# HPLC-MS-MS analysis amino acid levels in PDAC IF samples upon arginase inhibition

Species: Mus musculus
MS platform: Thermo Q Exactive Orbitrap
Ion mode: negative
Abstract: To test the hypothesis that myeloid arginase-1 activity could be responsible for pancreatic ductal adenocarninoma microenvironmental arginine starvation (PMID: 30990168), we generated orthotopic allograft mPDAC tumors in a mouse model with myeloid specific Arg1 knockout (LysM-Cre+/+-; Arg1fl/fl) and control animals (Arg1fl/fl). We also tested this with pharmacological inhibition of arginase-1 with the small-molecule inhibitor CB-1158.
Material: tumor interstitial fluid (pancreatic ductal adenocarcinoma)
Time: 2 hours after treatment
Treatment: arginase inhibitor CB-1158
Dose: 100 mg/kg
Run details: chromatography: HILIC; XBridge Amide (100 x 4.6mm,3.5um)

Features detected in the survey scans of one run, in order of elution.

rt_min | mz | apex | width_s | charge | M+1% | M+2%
8.35 | 127.001 | 8.6e5 | 23 | - | - | -
8.35 | 158.912 | 1.6e5 | 43 | - | - | -
8.35 | 375.115 | 1.2e5 | 10 | - | - | -
8.35 | 125.900 | 1.1e5 | 21 | - | - | -
8.35 | 212.981 | 5.7e4 | 10 | - | - | -
8.35 | 194.950 | 3.7e4 | 11 | - | - | -
8.37 | 142.020 | 5.6e5 | 43 | - | - | -
8.37 | 288.076 | 1.7e5 | 9 | - | - | -
8.37 | 141.011 | 1.0e5 | 13 | - | - | -
8.37 | 134.865 | 1.0e5 | 16 | - | - | -
8.37 | 136.863 | 5.7e4 | 17 | - | - | -
8.37 | 205.991 | 5.3e4 | 10 | - | - | -
8.37 | 190.016 | 4.4e4 | 7 | - | - | -
8.37 | 293.028 | 4.3e4 | 6 | - | - | -
8.37 | 86.000 | 4.0e4 | 16 | - | - | -
8.37 | 268.104 | 3.4e4 | 8 | - | - | -
8.39 | 117.014 | 6.3e5 | 8 | - | - | -
8.39 | 188.057 | 5.0e5 | 11 | 1 | 7 | -
8.39 | 297.083 | 4.1e5 | 9 | - | - | -
8.39 | 308.099 | 3.9e5 | 11 | 1 | 15 | -
8.39 | 257.043 | 1.8e5 | 19 | - | - | -
8.39 | 117.011 | 1.6e5 | 11 | - | - | -
8.39 | 160.912 | 1.6e5 | 33 | - | - | -
8.39 | 117.028 | 1.4e5 | 10 | - | - | -
8.39 | 156.001 | 1.1e5 | 59 | - | - | -
8.39 | 127.898 | 5.4e4 | 19 | - | - | -
8.39 | 387.079 | 5.1e4 | 6 | - | - | -
8.39 | 100.004 | 4.8e4 | 16 | - | - | -
8.39 | 200.020 | 4.5e4 | 16 | - | - | -
8.39 | 136.040 | 3.0e4 | 9 | - | - | -
8.42 | 117.066 | 4.0e5 | 11 | - | - | -
8.42 | 117.053 | 3.8e5 | 13 | - | - | -
8.42 | 173.093 | 3.3e5 | 10 | - | - | -
8.42 | 199.022 | 1.7e5 | 7 | - | - | -
8.42 | 63.962 | 1.1e5 | 13 | - | - | -
8.42 | 125.001 | 1.0e5 | 7 | - | - | -
8.42 | 110.008 | 7.2e4 | 13 | - | - | -
8.42 | 190.952 | 5.4e4 | 7 | - | - | -
8.42 | 357.104 | 5.1e4 | 7 | - | - | -
8.42 | 228.028 | 3.5e4 | 9 | - | - | -
8.42 | 73.052 | 3.4e4 | 9 | - | - | -
8.42 | 310.115 | 2.3e4 | 10 | - | - | -
8.44 | 175.025 | 7.3e5 | 6 | - | - | -
8.44 | 160.062 | 5.3e5 | 14 | 1 | 7 | -
8.44 | 89.022 | 5.2e5 | 33 | - | - | -
8.44 | 89.037 | 1.3e5 | 7 | - | - | -
8.44 | 143.072 | 1.2e5 | 78 | - | - | -
8.44 | 136.991 | 9.5e4 | 39 | - | - | -
8.44 | 66.018 | 7.4e4 | 44 | - | - | -
8.44 | 126.031 | 6.4e4 | 40 | - | - | -
8.44 | 207.015 | 6.2e4 | 16 | - | - | -
8.44 | 116.759 | 4.3e4 | 10 | - | - | -
8.44 | 145.087 | 3.8e4 | 20 | - | - | -
8.44 | 64.970 | 3.4e4 | 7 | - | - | -
8.47 | 146.082 | 7.3e5 | 11 | 1 | 6 | -
8.47 | 309.047 | 4.8e5 | 11 | 1 | 13 | -
8.47 | 170.044 | 4.0e5 | 13 | - | - | -
8.47 | 186.018 | 2.9e5 | 13 | - | - | -
8.47 | 291.036 | 2.1e5 | 10 | - | - | -
8.47 | 257.028 | 1.4e5 | 9 | - | - | -
8.47 | 206.103 | 9.6e4 | 10 | - | - | -
8.47 | 190.025 | 7.6e4 | 13 | - | - | -
8.47 | 105.046 | 6.6e4 | 6 | - | - | -
8.47 | 286.045 | 6.2e4 | 6 | - | - | -
8.47 | 121.033 | 6.1e4 | 6 | - | - | -
8.47 | 143.054 | 5.7e4 | 37 | - | - | -
8.47 | 116.756 | 4.6e4 | 10 | - | - | -
8.47 | 216.945 | 4.4e4 | 6 | - | - | -
8.47 | 249.146 | 4.2e4 | 6 | - | - | -
8.49 | 228.039 | 3.6e5 | 11 | - | - | -
8.49 | 291.168 | 2.3e5 | 7 | - | - | -
8.49 | 89.047 | 2.1e5 | 21 | - | - | -
8.49 | 365.136 | 1.5e5 | 10 | - | - | -
8.49 | 306.047 | 6.8e4 | 9 | - | - | -
8.49 | 184.028 | 6.1e4 | 10 | - | - | -
8.49 | 117.281 | 5.8e4 | 10 | - | - | -
8.49 | 270.071 | 5.5e4 | 6 | - | - | -
8.49 | 278.125 | 4.0e4 | 7 | - | - | -
8.49 | 246.030 | 3.6e4 | 9 | - | - | -
8.49 | 190.018 | 3.2e4 | 7 | - | - | -
8.49 | 86.025 | 3.1e4 | 11 | - | - | -
8.51 | 117.023 | 8.5e5 | 13 | - | - | -
8.51 | 212.065 | 4.9e5 | 13 | 1 | 9 | -
8.51 | 261.132 | 4.0e5 | 8 | - | - | -
8.51 | 283.113 | 2.4e5 | 8 | - | - | -
8.51 | 299.087 | 2.1e5 | 8 | - | - | -
8.51 | 131.059 | 1.8e5 | 10 | - | - | -
8.51 | 276.113 | 5.8e4 | 7 | - | - | -
8.51 | 226.050 | 5.5e4 | 9 | - | - | -
8.51 | 119.947 | 3.9e4 | 29 | - | - | -
8.51 | 231.062 | 3.6e4 | 8 | - | - | -
8.54 | 105.019 | 2.8e5 | 39 | - | - | -
8.54 | 88.063 | 1.6e5 | 10 | - | - | -
8.54 | 203.995 | 1.2e5 | 14 | - | - | -
8.54 | 168.036 | 1.2e5 | 10 | - | - | -
8.54 | 88.031 | 1.2e5 | 6 | - | - | -
8.54 | 297.109 | 9.9e4 | 8 | - | - | -
8.54 | 91.044 | 9.1e4 | 14 | - | - | -
8.54 | 125.001 | 8.6e4 | 21 | - | - | -
8.54 | 167.878 | 6.3e4 | 37 | - | - | -
8.54 | 95.025 | 5.7e4 | 26 | - | - | -
8.54 | 261.073 | 5.4e4 | 6 | - | - | -
8.54 | 249.120 | 5.2e4 | 9 | - | - | -
8.56 | 142.999 | 5.3e5 | 9 | - | - | -
8.56 | 228.993 | 4.8e5 | 6 | - | - | -
8.56 | 166.039 | 4.4e5 | 9 | - | - | -
8.56 | 96.970 | 4.2e5 | 7 | - | - | -
8.56 | 136.892 | 2.9e5 | 10 | - | - | -
8.56 | 196.075 | 1.7e5 | 13 | - | - | -
8.56 | 114.020 | 1.6e5 | 11 | - | - | -
8.56 | 188.021 | 1.6e5 | 16 | - | - | -
8.56 | 123.056 | 1.5e5 | 11 | - | - | -
8.56 | 310.126 | 1.0e5 | 13 | - | - | -
8.56 | 271.102 | 6.8e4 | 6 | - | - | -
8.56 | 243.062 | 5.0e4 | 11 | - | - | -
8.58 | 87.009 | 8.7e5 | 32 | 1 | 11 | -
8.58 | 298.114 | 2.3e5 | 9 | - | - | -
8.58 | 303.125 | 2.0e5 | 7 | - | - | -
8.58 | 116.929 | 6.9e4 | 26 | - | - | -
8.58 | 287.076 | 6.7e4 | 7 | - | - | -
8.58 | 254.131 | 5.1e4 | 9 | - | - | -
8.58 | 112.922 | 4.1e4 | 31 | - | - | -
8.58 | 166.984 | 4.1e4 | 20 | - | - | -
8.58 | 292.086 | 3.8e4 | 9 | - | - | -
8.61 | 122.058 | 8.6e5 | 9 | - | - | -
8.61 | 72.009 | 3.4e5 | 9 | - | - | -
8.61 | 177.041 | 2.6e5 | 14 | - | - | -
8.61 | 200.054 | 1.9e5 | 9 | - | - | -
8.61 | 122.064 | 1.9e5 | 10 | - | - | -
8.61 | 75.013 | 1.7e5 | 9 | - | - | -
8.61 | 264.102 | 1.5e5 | 4 | - | - | -
8.61 | 131.046 | 1.5e5 | 10 | - | - | -
8.61 | 310.078 | 1.4e5 | 4 | - | - | -
8.61 | 216.028 | 1.2e5 | 11 | - | - | -
8.61 | 205.065 | 1.1e5 | 9 | - | - | -
8.61 | 315.089 | 1.1e5 | 6 | - | - | -
8.61 | 256.086 | 9.7e4 | 6 | - | - | -
8.61 | 119.048 | 9.5e4 | 9 | - | - | -
8.61 | 138.971 | 9.3e4 | 7 | - | - | -
8.61 | 253.050 | 8.9e4 | 9 | - | - | -
8.61 | 221.038 | 7.7e4 | 14 | - | - | -
8.61 | 214.039 | 7.6e4 | 4 | - | - | -
8.61 | 166.023 | 7.4e4 | 6 | - | - | -
8.61 | 253.057 | 5.6e4 | 9 | - | - | -
8.61 | 198.050 | 4.2e4 | 13 | - | - | -
8.61 | 88.852 | 2.4e4 | 11 | - | - | -
8.63 | 375.154 | 7.9e5 | 7 | - | - | -
8.63 | 170.053 | 6.4e5 | 11 | - | - | -
8.63 | 380.165 | 5.9e5 | 9 | - | - | -
8.63 | 398.120 | 2.2e5 | 10 | - | - | -
8.63 | 166.015 | 1.7e5 | 11 | - | - | -
8.63 | 160.025 | 1.5e5 | 10 | - | - | -
8.63 | 122.025 | 1.3e5 | 23 | - | - | -
8.63 | 345.144 | 1.3e5 | 10 | - | - | -
8.63 | 307.080 | 9.3e4 | 14 | - | - | -
8.63 | 189.088 | 9.1e4 | 11 | - | - | -
8.63 | 156.005 | 5.6e4 | 41 | - | - | -
8.63 | 321.049 | 4.9e4 | 11 | - | - | -
8.63 | 319.092 | 4.9e4 | 8 | - | - | -
8.63 | 295.073 | 4.5e4 | 9 | - | - | -
8.66 | 414.094 | 2.6e5 | 14 | - | - | -
8.66 | 164.039 | 1.5e5 | 9 | - | - | -
8.66 | 299.102 | 1.1e5 | 8 | - | - | -
8.66 | 123.024 | 7.3e4 | 9 | - | - | -
8.66 | 311.094 | 5.3e4 | 19 | - | - | -
8.66 | 123.046 | 5.3e4 | 9 | - | - | -
8.68 | 89.002 | 2.1e5 | 40 | - | - | -
8.68 | 373.150 | 1.9e5 | 8 | - | - | -
8.68 | 92.035 | 1.9e5 | 20 | - | - | -
8.68 | 173.015 | 1.1e5 | 6 | - | - | -
8.68 | 79.031 | 5.3e4 | 10 | - | - | -
8.68 | 168.043 | 4.7e4 | 7 | - | - | -
8.68 | 152.996 | 4.3e4 | 9 | - | - | -
8.70 | 306.077 | 7.0e5 | 14 | - | - | -
8.70 | 331.128 | 4.5e5 | 9 | 1 | 10 | -
8.70 | 346.128 | 3.5e5 | 11 | - | - | -
8.70 | 390.118 | 8.1e4 | 9 | - | - | -
8.70 | 195.087 | 8.0e4 | 32 | - | - | -
8.70 | 132.698 | 6.8e4 | 13 | - | - | -
8.70 | 169.877 | 5.9e4 | 26 | - | - | -
8.73 | 324.094 | 9.2e5 | 10 | 1 | 14 | -
8.73 | 409.163 | 3.3e5 | 7 | - | - | -
8.73 | 156.028 | 1.7e5 | 13 | - | - | -
8.73 | 337.059 | 1.4e5 | 6 | - | - | -
8.73 | 146.035 | 1.4e5 | 7 | - | - | -
8.73 | 441.105 | 1.4e5 | 9 | - | - | -
8.73 | 267.072 | 7.3e4 | 16 | - | - | -
8.73 | 100.040 | 5.7e4 | 55 | - | - | -
8.73 | 239.034 | 5.2e4 | 10 | - | - | -
8.73 | 285.271 | 4.6e4 | 10 | - | - | -
8.73 | 78.958 | 4.0e4 | 10 | - | - | -
8.73 | 308.072 | 3.4e4 | 11 | - | - | -
8.75 | 275.022 | 4.9e5 | 9 | - | - | -
8.75 | 315.081 | 3.4e5 | 10 | - | - | -
8.75 | 228.049 | 3.4e5 | 13 | - | - | -
8.75 | 168.028 | 3.3e5 | 12 | - | - | -
8.75 | 293.099 | 1.7e5 | 9 | - | - | -
8.75 | 135.031 | 1.6e5 | 20 | - | - | -
8.75 | 274.025 | 1.1e5 | 6 | - | - | -
8.75 | 117.008 | 9.8e4 | 13 | - | - | -
